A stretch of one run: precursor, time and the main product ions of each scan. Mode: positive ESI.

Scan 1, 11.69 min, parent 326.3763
strong (>30%): 186.222 326.379
medium (5-30%): 184.208 187.225

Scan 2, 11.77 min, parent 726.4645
strong (>30%): 685.437 686.435
medium (5-30%): 687.440
weak (<5%): 703.452

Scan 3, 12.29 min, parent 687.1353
strong (>30%): 687.137
medium (5-30%): 117.092 186.123 215.144 247.828 273.183 380.246 389.251 409.266 438.287 447.294 467.306 496.329
weak (<5%): 505.330

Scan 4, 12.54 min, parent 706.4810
strong (>30%): 641.512
medium (5-30%): 117.092 157.125 175.137 197.117 233.171 331.203 447.282 448.298 467.794 564.368 619.389 642.512 643.524

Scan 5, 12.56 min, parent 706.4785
strong (>30%): 641.507
medium (5-30%): 99.079 157.122 175.134 186.124 215.140 233.169 409.258 447.297 505.340 621.411 622.423 641.420 642.508

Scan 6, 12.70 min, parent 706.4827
strong (>30%): 175.133 186.123 215.143 233.173 244.164 247.829 273.189 389.249 447.290 467.303 621.428 641.510 679.459 706.484

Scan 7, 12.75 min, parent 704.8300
strong (>30%): 117.092 157.107 175.134 186.124 215.145 273.187 380.244 389.247 409.266 438.287 467.305 505.334 621.413 679.457

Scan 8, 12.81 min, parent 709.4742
strong (>30%): 706.143 706.480 706.810 707.156
medium (5-30%): 273.183 305.871 641.528 707.064 707.486
weak (<5%): 117.090 244.164 351.225 438.767 496.837

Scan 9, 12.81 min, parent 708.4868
strong (>30%): 706.154 706.485 706.822
medium (5-30%): 117.088 186.123 215.150 244.161 380.250 438.792 496.338 505.337 525.856 621.419
weak (<5%): 273.184

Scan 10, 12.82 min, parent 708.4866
strong (>30%): 706.144 706.480 706.813
medium (5-30%): 447.293
weak (<5%): 380.246 409.261 409.768 438.783 467.805 468.315 563.379 621.424 679.465 706.399

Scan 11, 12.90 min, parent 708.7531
strong (>30%): 706.145 706.482 706.817 707.147
weak (<5%): 389.242 410.265 438.281 438.808 447.281 467.301 467.808 621.411 622.413 706.405

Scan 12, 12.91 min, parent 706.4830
strong (>30%): 706.481
medium (5-30%): 409.265
weak (<5%): 186.122 215.146 244.165 247.830 267.174 273.187 438.284 447.291 467.307 496.328 525.350 679.452

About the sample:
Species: Mus musculus
MS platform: maXis
Preparation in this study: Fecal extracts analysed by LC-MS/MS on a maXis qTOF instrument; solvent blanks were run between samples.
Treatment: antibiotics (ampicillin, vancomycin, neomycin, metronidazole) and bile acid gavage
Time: 48 hours
Method: maXis qTOF, LC-MS/MS
Material: feces
Project: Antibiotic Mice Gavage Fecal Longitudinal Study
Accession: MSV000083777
